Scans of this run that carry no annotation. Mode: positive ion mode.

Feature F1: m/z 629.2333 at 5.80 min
173.014 = 8; 221.110 = 4; 223.063 = 5; 237.106 = 7; 243.001 = 7; 249.110 = 8; 281.052 = 8; 291.182 = 7; 331.100 = 100; 332.108 = 17; 335.229 = 6; 341.004 = 5; 342.949 = 6; 343.099 = 46; 344.107 = 20; 355.003 = 6; 355.071 = 8; 356.058 = 5; 371.101 = 17; 405.218 = 6; 454.239 = 7; 456.311 = 9; 473.664 = 6; 539.208 = 7; 542.106 = 6; 543.343 = 8; 552.404 = 4; 566.199 = 10; 584.300 = 7; 591.502 = 8; 625.431 = 5; 626.075 = 5; 626.358 = 6; 627.299 = 8; 627.469 = 7; 629.242 = 66

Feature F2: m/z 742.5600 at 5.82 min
184.072 = 100; 185.078 = 7; 247.163 = 2; 289.101 = 2; 331.103 = 2; 399.217 = 2; 419.258 = 2; 425.209 = 2; 434.294 = 4; 482.316 = 2; 502.314 = 2; 551.496 = 2; 561.244 = 3; 566.677 = 2; 578.371 = 2; 604.525 = 2; 651.206 = 4

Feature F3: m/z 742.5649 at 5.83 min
140.063 = 2; 177.039 = 3; 184.072 = 100; 185.074 = 5; 186.075 = 3; 210.987 = 2; 410.195 = 2; 434.273 = 3; 483.344 = 2; 502.333 = 2; 578.416 = 2; 603.534 = 3; 687.229 = 4; 712.507 = 2; 739.360 = 3; 742.574 = 39

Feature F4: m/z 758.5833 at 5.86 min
184.072 = 100; 185.075 = 6; 758.573 = 40

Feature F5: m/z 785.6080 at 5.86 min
184.072 = 100; 185.077 = 4; 186.077 = 2; 783.564 = 2

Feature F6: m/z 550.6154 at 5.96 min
149.135 = 49; 184.071 = 43; 193.907 = 45; 235.169 = 49; 243.100 = 42; 258.816 = 54; 267.267 = 38; 297.898 = 38; 307.142 = 35; 333.178 = 60; 360.332 = 48; 366.765 = 40; 375.268 = 49; 387.728 = 43; 404.728 = 26; 416.386 = 37; 443.397 = 43; 451.393 = 25; 488.261 = 54; 488.431 = 52; 511.308 = 57; 512.303 = 100; 525.384 = 35; 531.435 = 35; 547.607 = 26; 548.618 = 52; 548.665 = 29

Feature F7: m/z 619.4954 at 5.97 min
107.970 = 4; 123.115 = 5; 133.096 = 4; 184.069 = 4; 185.887 = 4; 199.130 = 5; 213.057 = 4; 219.000 = 5; 219.936 = 4; 226.972 = 5; 250.976 = 4; 254.920 = 8; 289.943 = 4; 302.267 = 4; 327.965 = 5; 339.248 = 26; 340.246 = 7; 351.952 = 4; 352.946 = 5; 353.955 = 4; 393.965 = 12; 393.999 = 6; 394.977 = 5; 414.004 = 5; 415.977 = 4; 477.983 = 10; 478.987 = 9; 512.982 = 5; 540.009 = 31; 555.160 = 5; 558.027 = 11; 573.892 = 4; 577.306 = 4; 617.471 = 11; 617.515 = 6; 619.490 = 100

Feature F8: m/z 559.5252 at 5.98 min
123.039 = 7; 151.136 = 6; 186.885 = 6; 204.848 = 7; 266.851 = 5; 283.259 = 5; 287.005 = 5; 296.892 = 5; 326.894 = 7; 337.160 = 7; 342.098 = 8; 404.655 = 7; 417.826 = 5; 439.442 = 7; 440.043 = 5; 445.216 = 5; 463.340 = 7; 464.854 = 4; 525.486 = 7; 533.794 = 6; 543.339 = 5; 552.369 = 5; 556.403 = 5; 556.558 = 5; 557.414 = 17; 557.996 = 7; 559.520 = 100

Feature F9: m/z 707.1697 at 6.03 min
82.944 = 2; 184.073 = 6; 185.076 = 3; 223.066 = 8; 226.065 = 2; 297.077 = 2; 343.018 = 2; 350.809 = 2; 356.067 = 5; 357.078 = 2; 358.071 = 3; 359.057 = 3; 361.016 = 4; 371.034 = 2; 371.089 = 3; 372.113 = 4; 373.108 = 3; 375.159 = 2; 403.006 = 2; 428.824 = 2; 429.095 = 2; 432.187 = 3; 445.121 = 4; 447.112 = 3; 448.133 = 3; 455.284 = 2; 477.930 = 2; 494.896 = 2; 505.105 = 3; 508.770 = 2; 564.549 = 3; 665.464 = 2; 670.549 = 2; 687.676 = 2; 696.722 = 3; 707.169 = 100

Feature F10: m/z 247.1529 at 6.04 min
121.073 = 5; 124.086 = 100; 125.089 = 16; 160.982 = 4; 165.113 = 5; 189.106 = 7; 206.151 = 5; 207.112 = 4; 217.894 = 5; 222.859 = 3; 240.881 = 3

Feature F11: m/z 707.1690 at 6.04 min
184.073 = 4; 208.959 = 2; 216.922 = 1; 223.038 = 1; 223.066 = 5; 225.062 = 3; 267.010 = 2; 269.020 = 2; 281.050 = 2; 282.052 = 3; 285.005 = 2; 286.998 = 2; 297.081 = 2; 343.013 = 3; 355.067 = 4; 356.068 = 2; 357.064 = 4; 358.069 = 3; 360.085 = 1; 371.099 = 2; 372.105 = 6; 373.095 = 5; 374.093 = 3; 403.740 = 2; 429.089 = 3; 430.051 = 2; 431.089 = 5; 447.127 = 6; 448.111 = 3; 560.516 = 1; 563.544 = 2; 564.538 = 2; 594.739 = 2; 704.217 = 1; 704.531 = 1; 707.169 = 100

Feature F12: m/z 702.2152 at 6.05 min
184.071 = 17; 207.027 = 12; 223.063 = 23; 224.077 = 10; 225.050 = 13; 266.995 = 19; 281.048 = 21; 282.045 = 8; 283.019 = 10; 286.001 = 10; 287.002 = 14; 297.081 = 20; 298.082 = 12; 299.059 = 34; 300.061 = 21; 300.103 = 9; 301.057 = 9; 341.016 = 25; 355.069 = 92; 356.068 = 50; 357.062 = 18; 359.031 = 35; 361.021 = 11; 371.099 = 100; 372.104 = 49; 373.096 = 10; 417.038 = 8; 429.083 = 60; 430.090 = 23; 431.084 = 26; 445.119 = 37; 446.127 = 20; 447.116 = 13; 519.135 = 15; 560.529 = 12; 698.542 = 10

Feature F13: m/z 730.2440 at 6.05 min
86.096 = 3; 184.031 = 2; 184.072 = 100; 185.076 = 4; 337.275 = 5; 685.425 = 2

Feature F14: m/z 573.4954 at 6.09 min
95.084 = 9; 115.962 = 6; 137.075 = 9; 157.015 = 8; 185.085 = 11; 216.918 = 7; 226.955 = 8; 234.975 = 5; 237.145 = 10; 251.140 = 7; 279.228 = 9; 282.057 = 6; 293.242 = 5; 318.108 = 4; 323.092 = 8; 329.235 = 8; 346.000 = 8; 350.946 = 12; 367.900 = 6; 403.268 = 7; 427.346 = 7; 447.282 = 10; 456.284 = 10; 477.664 = 6; 486.302 = 7; 503.029 = 6; 515.438 = 9; 533.921 = 5; 536.789 = 5; 552.400 = 8; 570.476 = 8; 571.267 = 5; 571.381 = 14; 571.419 = 9; 571.469 = 5; 573.498 = 100

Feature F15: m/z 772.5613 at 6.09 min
104.105 = 2; 184.072 = 100; 185.074 = 8; 607.461 = 2; 629.565 = 2; 768.592 = 14; 769.596 = 16; 770.601 = 3

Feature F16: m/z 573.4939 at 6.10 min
119.952 = 8; 129.057 = 7; 141.065 = 5; 256.818 = 4; 289.236 = 7; 302.206 = 6; 332.789 = 4; 379.276 = 4; 380.823 = 6; 381.221 = 4; 402.052 = 4; 435.247 = 6; 436.386 = 4; 436.748 = 5; 457.362 = 4; 458.362 = 4; 461.435 = 7; 504.365 = 5; 513.402 = 6; 513.714 = 4; 515.412 = 7; 533.042 = 4; 533.587 = 4; 547.986 = 6; 553.414 = 5; 564.929 = 8; 570.579 = 14; 571.289 = 7; 571.508 = 7; 573.499 = 100

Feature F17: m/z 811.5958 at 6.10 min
184.072 = 100; 185.075 = 7; 811.607 = 19

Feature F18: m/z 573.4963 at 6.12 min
139.111 = 8; 165.092 = 5; 221.071 = 8; 237.089 = 6; 239.012 = 11; 253.097 = 6; 294.154 = 10; 303.167 = 7; 331.143 = 8; 369.273 = 11; 383.007 = 6; 387.818 = 6; 402.733 = 4; 403.756 = 10; 433.011 = 10; 436.858 = 5; 456.946 = 7; 466.720 = 6; 471.405 = 8; 477.270 = 5; 513.766 = 5; 514.384 = 6; 535.153 = 4; 555.448 = 6; 559.455 = 7; 570.417 = 8; 571.400 = 12; 571.443 = 12; 571.500 = 5; 571.591 = 5; 573.496 = 100

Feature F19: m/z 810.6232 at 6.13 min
184.072 = 100; 185.075 = 6

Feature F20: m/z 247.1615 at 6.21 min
102.091 = 9; 124.087 = 100; 125.090 = 5; 148.081 = 9; 163.968 = 6; 165.123 = 5; 206.140 = 11

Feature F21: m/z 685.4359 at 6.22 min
115.079 = 14; 152.975 = 9; 169.029 = 15; 175.146 = 10; 179.183 = 13; 208.887 = 11; 245.066 = 7; 278.283 = 8; 281.845 = 9; 306.822 = 11; 339.160 = 12; 341.302 = 9; 348.921 = 9; 350.857 = 11; 353.796 = 10; 356.063 = 9; 385.874 = 10; 400.717 = 11; 401.740 = 11; 442.806 = 9; 501.091 = 12; 519.248 = 8; 547.381 = 14; 559.532 = 10; 566.348 = 12; 593.364 = 11; 614.918 = 9; 617.934 = 13; 619.522 = 9; 645.203 = 7; 660.996 = 11; 661.389 = 10; 663.556 = 16; 682.445 = 11; 683.430 = 8; 685.446 = 100

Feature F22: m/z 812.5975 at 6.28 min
184.072 = 100; 185.077 = 6; 810.604 = 38; 812.607 = 7

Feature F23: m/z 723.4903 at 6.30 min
284.816 = 2; 383.144 = 3; 439.202 = 6; 495.269 = 4; 496.277 = 4; 551.328 = 4; 607.379 = 3; 607.402 = 3; 663.457 = 18; 664.457 = 5; 685.435 = 100; 686.444 = 35; 687.434 = 3

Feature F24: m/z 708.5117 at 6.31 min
80.948 = 12; 133.980 = 5; 140.903 = 9; 158.983 = 7; 184.073 = 5; 226.062 = 7; 269.905 = 5; 274.872 = 7; 322.174 = 8; 372.734 = 7; 383.143 = 7; 388.306 = 5; 422.828 = 5; 429.092 = 8; 439.191 = 12; 467.090 = 14; 495.267 = 16; 507.437 = 6; 511.381 = 6; 524.365 = 7; 551.330 = 25; 552.324 = 12; 562.416 = 8; 596.272 = 5; 607.390 = 29; 608.397 = 13; 627.085 = 8; 647.550 = 5; 653.324 = 6; 663.456 = 100; 664.462 = 46; 665.453 = 7; 673.034 = 7; 687.463 = 6; 705.511 = 8; 708.520 = 25

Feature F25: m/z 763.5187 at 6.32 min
101.071 = 69; 102.072 = 4; 104.113 = 6; 158.961 = 6; 162.908 = 5; 171.147 = 7; 184.070 = 100; 185.072 = 12; 187.077 = 5; 258.802 = 4; 278.937 = 5; 282.271 = 6; 311.309 = 5; 332.012 = 4; 425.765 = 5; 435.095 = 4; 438.715 = 4; 441.300 = 6; 454.687 = 4; 506.374 = 6; 579.588 = 4; 611.453 = 5; 620.520 = 4; 631.300 = 7; 647.567 = 9; 648.298 = 6; 706.508 = 5; 721.071 = 4; 723.467 = 4; 724.364 = 5; 725.515 = 5; 759.563 = 16; 760.577 = 10; 761.435 = 5; 761.588 = 14; 761.849 = 4

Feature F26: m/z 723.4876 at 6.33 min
439.206 = 3; 495.269 = 2; 551.332 = 6; 607.387 = 4; 663.453 = 12; 664.460 = 5; 685.438 = 100; 686.442 = 25; 687.444 = 6

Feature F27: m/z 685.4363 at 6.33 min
516.976 = 1; 685.437 = 100

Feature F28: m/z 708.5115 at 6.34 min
169.070 = 11; 184.071 = 8; 192.003 = 12; 295.224 = 8; 312.825 = 10; 319.174 = 9; 343.179 = 8; 383.143 = 19; 424.695 = 10; 429.853 = 10; 439.205 = 9; 455.850 = 10; 495.263 = 33; 496.269 = 15; 499.661 = 14; 519.197 = 11; 524.661 = 11; 535.367 = 9; 537.330 = 13; 551.341 = 16; 552.329 = 10; 552.969 = 8; 563.549 = 10; 593.332 = 14; 607.392 = 54; 608.390 = 18; 609.394 = 11; 647.419 = 11; 649.427 = 9; 663.456 = 100; 664.455 = 40; 682.968 = 9; 705.359 = 11; 705.480 = 8; 706.522 = 10; 708.517 = 53

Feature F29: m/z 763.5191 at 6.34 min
82.037 = 4; 101.071 = 100; 102.069 = 7; 184.072 = 40; 195.057 = 3; 205.112 = 3; 207.027 = 3; 226.956 = 4; 307.810 = 3; 318.853 = 4; 319.190 = 3; 447.287 = 4; 506.372 = 7; 535.348 = 4; 575.500 = 3; 587.331 = 6; 590.930 = 3; 598.774 = 4; 601.094 = 3; 606.423 = 3; 615.442 = 4; 621.475 = 4; 621.635 = 3; 627.540 = 4; 633.825 = 10; 663.488 = 5; 664.509 = 7; 665.338 = 3; 681.010 = 5; 706.469 = 4; 707.465 = 3; 747.708 = 4; 759.575 = 6; 759.602 = 8; 760.565 = 5; 761.594 = 4

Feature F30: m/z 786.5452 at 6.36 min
124.058 = 3; 124.086 = 14; 124.851 = 5; 125.080 = 4; 127.087 = 3; 184.031 = 2; 184.072 = 100; 185.077 = 14; 186.009 = 2; 237.083 = 3; 257.225 = 4; 275.290 = 2; 299.317 = 4; 302.806 = 3; 311.134 = 2; 439.195 = 3; 452.162 = 3; 507.380 = 4; 535.368 = 3; 551.278 = 3; 551.318 = 4; 553.337 = 3; 607.389 = 2; 608.409 = 2; 615.677 = 2; 635.304 = 2; 660.325 = 3; 663.456 = 5; 689.856 = 2; 717.439 = 3; 719.669 = 3; 782.582 = 3; 783.165 = 3; 783.581 = 10; 784.588 = 39; 786.557 = 3

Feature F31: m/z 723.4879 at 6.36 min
439.203 = 2; 495.266 = 4; 496.269 = 3; 552.331 = 2; 607.390 = 5; 608.400 = 4; 663.452 = 17; 664.457 = 7; 685.436 = 100; 686.441 = 34; 687.442 = 5

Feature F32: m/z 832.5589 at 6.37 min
86.097 = 14; 167.094 = 6; 180.064 = 5; 184.070 = 100; 184.889 = 5; 204.177 = 5; 267.021 = 5; 275.300 = 5; 292.004 = 5; 341.016 = 6; 341.299 = 10; 385.872 = 5; 392.751 = 5; 397.219 = 5; 469.269 = 6; 470.266 = 6; 496.811 = 5; 506.351 = 5; 507.394 = 5; 543.693 = 6; 559.070 = 8; 627.540 = 14; 628.524 = 12; 635.026 = 6; 645.494 = 5; 649.520 = 90; 650.513 = 47; 651.453 = 9; 651.536 = 8; 773.387 = 5; 773.510 = 82; 774.511 = 23; 807.781 = 5; 828.713 = 5; 830.622 = 5; 830.923 = 6

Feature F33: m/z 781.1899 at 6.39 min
117.063 = 4; 146.983 = 4; 167.053 = 3; 168.055 = 4; 184.072 = 38; 298.082 = 2; 299.066 = 8; 308.282 = 2; 355.064 = 3; 356.069 = 10; 357.075 = 2; 360.031 = 4; 371.101 = 14; 372.098 = 10; 373.098 = 12; 374.091 = 4; 383.328 = 2; 417.882 = 2; 430.095 = 4; 431.090 = 5; 445.118 = 4; 446.130 = 2; 447.112 = 5; 449.107 = 2; 503.115 = 2; 504.106 = 4; 505.100 = 2; 506.115 = 3; 554.694 = 2; 639.584 = 3; 641.602 = 2; 663.458 = 5; 721.480 = 2; 747.406 = 2; 779.587 = 2; 781.188 = 100

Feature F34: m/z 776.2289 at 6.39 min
147.058 = 11; 149.045 = 10; 184.073 = 100; 184.122 = 15; 185.077 = 25; 218.814 = 11; 222.083 = 11; 223.063 = 16; 225.059 = 21; 266.999 = 21; 281.049 = 25; 297.085 = 66; 299.062 = 53; 301.059 = 25; 341.017 = 13; 342.014 = 15; 343.013 = 12; 355.070 = 89; 356.070 = 38; 357.070 = 22; 358.065 = 14; 359.025 = 57; 360.034 = 13; 371.099 = 99; 372.099 = 48; 373.094 = 42; 395.264 = 13; 429.087 = 27; 445.122 = 44; 446.122 = 24; 447.118 = 23; 503.105 = 34; 504.152 = 12; 519.139 = 30; 772.587 = 40; 773.589 = 26

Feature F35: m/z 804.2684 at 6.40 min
82.945 = 4; 97.062 = 5; 138.904 = 5; 175.033 = 4; 184.072 = 100; 185.077 = 3; 258.816 = 3; 285.838 = 3; 313.820 = 3; 355.875 = 3; 385.273 = 4; 407.320 = 4; 409.782 = 3; 451.369 = 3; 457.796 = 4; 504.115 = 5; 542.686 = 5; 551.702 = 3; 572.735 = 3; 573.481 = 4; 598.494 = 3; 624.489 = 3; 627.307 = 3; 636.803 = 3; 663.578 = 3; 664.307 = 4; 685.382 = 3; 685.442 = 4; 704.546 = 4; 735.995 = 3; 747.510 = 5; 758.633 = 3; 765.383 = 3; 800.737 = 3; 802.472 = 3; 802.632 = 3

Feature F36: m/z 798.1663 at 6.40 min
107.965 = 8; 130.097 = 8; 149.135 = 5; 175.129 = 6; 184.072 = 100; 185.071 = 6; 233.175 = 9; 293.015 = 6; 306.943 = 5; 318.114 = 5; 359.029 = 5; 416.023 = 8; 418.848 = 8; 440.157 = 5; 459.147 = 5; 465.279 = 5; 499.318 = 7; 528.671 = 6; 589.515 = 6; 607.401 = 10; 660.810 = 5; 685.461 = 10; 687.452 = 6; 702.338 = 5; 718.027 = 5; 723.393 = 6; 738.514 = 5; 739.473 = 5; 756.367 = 14; 781.569 = 6; 794.065 = 6; 794.562 = 12; 794.608 = 29; 795.606 = 21; 796.556 = 11; 796.625 = 10

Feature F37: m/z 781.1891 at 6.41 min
98.986 = 2; 124.088 = 2; 184.071 = 49; 206.894 = 2; 225.046 = 2; 267.013 = 2; 268.993 = 2; 299.063 = 6; 300.058 = 3; 341.017 = 2; 342.012 = 4; 355.072 = 8; 356.075 = 7; 357.068 = 15; 358.054 = 3; 359.047 = 3; 361.027 = 4; 371.098 = 8; 372.105 = 10; 373.100 = 6; 375.109 = 4; 430.089 = 3; 445.123 = 6; 446.128 = 6; 449.142 = 2; 504.112 = 3; 521.154 = 3; 597.509 = 3; 620.193 = 2; 639.601 = 2; 663.457 = 3; 720.548 = 3; 721.456 = 3; 721.488 = 3; 779.617 = 3; 781.188 = 100

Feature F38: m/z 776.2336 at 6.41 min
184.073 = 100; 185.075 = 19; 223.060 = 20; 225.063 = 17; 239.090 = 13; 281.050 = 25; 282.051 = 22; 285.008 = 15; 286.014 = 18; 297.088 = 24; 299.065 = 34; 300.062 = 11; 321.902 = 11; 355.069 = 57; 356.075 = 20; 357.074 = 19; 359.022 = 12; 371.103 = 74; 372.099 = 27; 373.104 = 18; 405.185 = 11; 429.084 = 39; 430.110 = 17; 445.140 = 11; 446.127 = 24; 447.118 = 13; 503.126 = 15; 505.100 = 14; 519.153 = 14; 575.501 = 15; 597.497 = 19; 663.463 = 14; 721.441 = 11; 732.995 = 11; 772.591 = 39; 773.591 = 20

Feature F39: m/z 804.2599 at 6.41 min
140.071 = 5; 146.977 = 4; 162.993 = 5; 183.793 = 5; 184.072 = 100; 185.074 = 4; 185.124 = 6; 225.910 = 4; 295.114 = 5; 343.189 = 4; 367.283 = 4; 405.745 = 4; 406.757 = 5; 410.957 = 4; 433.017 = 5; 441.321 = 5; 447.713 = 4; 471.084 = 4; 516.654 = 6; 541.115 = 5; 565.716 = 3; 568.830 = 5; 581.023 = 4; 615.580 = 4; 619.557 = 5; 623.496 = 4; 634.261 = 4; 642.446 = 3; 685.433 = 8; 686.401 = 6; 687.443 = 4; 747.503 = 6; 766.387 = 6; 801.155 = 4; 801.442 = 6; 802.558 = 4

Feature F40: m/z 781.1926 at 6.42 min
163.143 = 4; 167.051 = 4; 184.072 = 84; 185.076 = 11; 191.001 = 8; 223.060 = 8; 297.076 = 4; 299.076 = 5; 355.068 = 9; 356.063 = 6; 356.102 = 4; 357.069 = 9; 359.030 = 6; 360.037 = 4; 371.099 = 12; 372.104 = 7; 373.105 = 10; 375.084 = 4; 445.120 = 5; 566.160 = 4; 575.514 = 5; 597.488 = 9; 607.394 = 4; 616.812 = 4; 721.457 = 6; 721.598 = 4; 722.506 = 4; 749.113 = 4; 753.971 = 4; 777.224 = 6; 777.531 = 4; 777.587 = 5; 778.245 = 4; 778.611 = 6; 779.053 = 6; 781.189 = 100

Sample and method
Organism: Homo sapiens
Acquired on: maXis
Preparation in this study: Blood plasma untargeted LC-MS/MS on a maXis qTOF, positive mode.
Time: 060 min after dosing
Method: LC-MS/MS positive mode maXis
Treatment: probe drugs (omeprazole, dextromethorphan, caffeine, midazolam)
Material: blood plasma
Clinical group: before antibiotics
Dataset: INN - Drug Metabolism Blood
Keywords: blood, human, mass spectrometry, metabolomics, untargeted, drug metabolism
